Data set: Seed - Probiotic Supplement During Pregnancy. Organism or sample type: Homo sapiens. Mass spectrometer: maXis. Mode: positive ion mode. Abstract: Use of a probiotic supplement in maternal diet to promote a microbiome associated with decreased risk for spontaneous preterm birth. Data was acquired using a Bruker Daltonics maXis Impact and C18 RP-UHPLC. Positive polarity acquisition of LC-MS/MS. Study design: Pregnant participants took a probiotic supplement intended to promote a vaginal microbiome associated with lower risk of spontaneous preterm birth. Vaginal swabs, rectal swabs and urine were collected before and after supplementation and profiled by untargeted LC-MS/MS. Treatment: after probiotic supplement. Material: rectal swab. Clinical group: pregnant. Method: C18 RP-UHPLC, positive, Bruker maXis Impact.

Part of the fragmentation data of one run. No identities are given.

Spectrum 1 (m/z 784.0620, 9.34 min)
strong (>30%): 447.2939 184.0732 563.3779 505.3374 389.2486 621.4178 175.1340 117.0916 737.5044 215.1467

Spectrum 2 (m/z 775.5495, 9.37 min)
strong (>30%): 447.2934 389.2518 505.3357 117.0914 563.3776 621.4188 175.1333 679.4610 737.5041 331.2095

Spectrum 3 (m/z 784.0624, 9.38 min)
strong (>30%): 447.2934 505.3365 184.0738 563.3757 621.4225 679.4573 389.2503 186.1237 737.5065 175.1335

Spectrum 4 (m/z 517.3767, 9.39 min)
strong (>30%): 233.1152
medium (5-30%): 235.1305 234.1160 389.2536 117.0928
weak (<5%): 87.0444 447.2824 157.1224 115.0730

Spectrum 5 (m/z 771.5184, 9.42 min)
strong (>30%): 771.5172
medium (5-30%): 389.2515 505.3347 447.2946 117.0907 563.3771 621.4187 175.1326 679.4608 737.5043

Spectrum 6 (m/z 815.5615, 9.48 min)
strong (>30%): 815.5610
weak (<5%): 634.5799 652.5869 635.5861

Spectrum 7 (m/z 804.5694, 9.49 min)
strong (>30%): 117.0910 447.2947 621.4166 505.3358 389.2533 563.3798 737.5031 679.4636 175.1324 233.1745

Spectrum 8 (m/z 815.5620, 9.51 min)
strong (>30%): 815.5614
weak (<5%): 634.5790

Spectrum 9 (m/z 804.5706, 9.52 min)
strong (>30%): 505.3340 447.2935 117.0908 389.2511 563.3766 679.4625 621.4204 175.1331 737.5052 795.5449

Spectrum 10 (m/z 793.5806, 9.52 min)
strong (>30%): 175.1327 117.0909 108.0859 233.1754 115.0759 157.1229 87.0437
medium (5-30%): 99.0804 137.1063 166.1293

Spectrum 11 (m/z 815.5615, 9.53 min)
strong (>30%): 815.5616
weak (<5%): 634.5787

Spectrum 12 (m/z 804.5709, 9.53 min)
strong (>30%): 447.2940 389.2519 505.3356 117.0911 563.3767 175.1326 621.4204 679.4620 186.1242 157.1030

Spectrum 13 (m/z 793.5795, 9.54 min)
strong (>30%): 117.0910 175.1328 108.0863 115.0752 233.1737 137.1067 157.1225
medium (5-30%): 87.0438 99.0806 367.2696

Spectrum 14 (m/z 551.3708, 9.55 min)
strong (>30%): 551.3701
medium (5-30%): 264.2698 252.2696 282.2799
weak (<5%): 174.0725 249.0598 307.1050 265.2704 549.3629 280.2646

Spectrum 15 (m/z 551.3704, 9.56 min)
strong (>30%): 551.3699
medium (5-30%): 264.2698
weak (<5%): 203.0898 282.2782 249.0629 174.0721 307.1032 252.2703 247.0470 389.2535

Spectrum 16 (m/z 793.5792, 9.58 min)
strong (>30%): 117.0912 175.1331 108.0860 115.0759 157.1219 233.1751 137.1066 99.0808 87.0441
medium (5-30%): 166.1279

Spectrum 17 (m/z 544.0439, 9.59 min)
strong (>30%): 261.1456 389.2514 447.2928
medium (5-30%): 175.1334 438.2889 467.3130 505.3344 371.2405 444.3825 380.2466

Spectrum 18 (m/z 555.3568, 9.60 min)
strong (>30%): 552.0388 552.3724 552.7039 175.0699
medium (5-30%): 249.0646 247.0465 189.0065 174.0710 191.0214 251.0555

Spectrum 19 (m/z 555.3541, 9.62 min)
strong (>30%): 552.0369 552.3748
medium (5-30%): 505.3342 249.0623 247.0457 552.7099 447.2935 365.1432 191.0225 551.7032

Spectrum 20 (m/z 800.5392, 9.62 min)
strong (>30%): 800.5396 447.2941 505.3361 389.2519 117.0911 563.3771 175.1332 679.4623
medium (5-30%): 621.4196 737.5050

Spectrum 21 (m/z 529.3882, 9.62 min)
strong (>30%): 527.4243
medium (5-30%): 497.4144 264.2705 117.0907 87.0437 498.4065 236.2364 99.0816 190.9023 224.2373

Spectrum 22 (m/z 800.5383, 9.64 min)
strong (>30%): 800.5389
medium (5-30%): 117.0913 447.2930 505.3347 389.2527 563.3767 621.4183 679.4626 175.1331 737.5040

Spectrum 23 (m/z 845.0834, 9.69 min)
strong (>30%): 845.0839
weak (<5%): 843.5781

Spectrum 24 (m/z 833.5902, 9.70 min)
strong (>30%): 447.2933 505.3352 389.2501 117.0916 621.4188 175.1335 737.4988 563.3773 679.4564 233.1741

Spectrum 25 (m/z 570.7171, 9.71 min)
strong (>30%): 570.7176
weak (<5%): 203.0948 175.0684 261.1356 563.3709 249.0679 539.2719 117.0883

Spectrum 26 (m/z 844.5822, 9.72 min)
strong (>30%): 844.5827
weak (<5%): 843.5751 844.0786 844.9556

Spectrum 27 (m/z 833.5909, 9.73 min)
strong (>30%): 117.0910 447.2936 563.3782 505.3378 389.2527 621.4213 737.5018 175.1324 679.4575 186.1244

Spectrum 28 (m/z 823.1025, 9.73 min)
strong (>30%): 117.0906 175.1332 108.0862 233.1752 137.1074 115.0750 157.1227
medium (5-30%): 87.0450 166.1277 99.0804

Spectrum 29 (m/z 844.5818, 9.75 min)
strong (>30%): 844.5825
medium (5-30%): 843.5747
weak (<5%): 844.0764

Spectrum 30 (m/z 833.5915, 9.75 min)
strong (>30%): 447.2935 389.2518 505.3350 621.4213 563.3779 117.0909 175.1331 679.4619 737.5034 186.1241
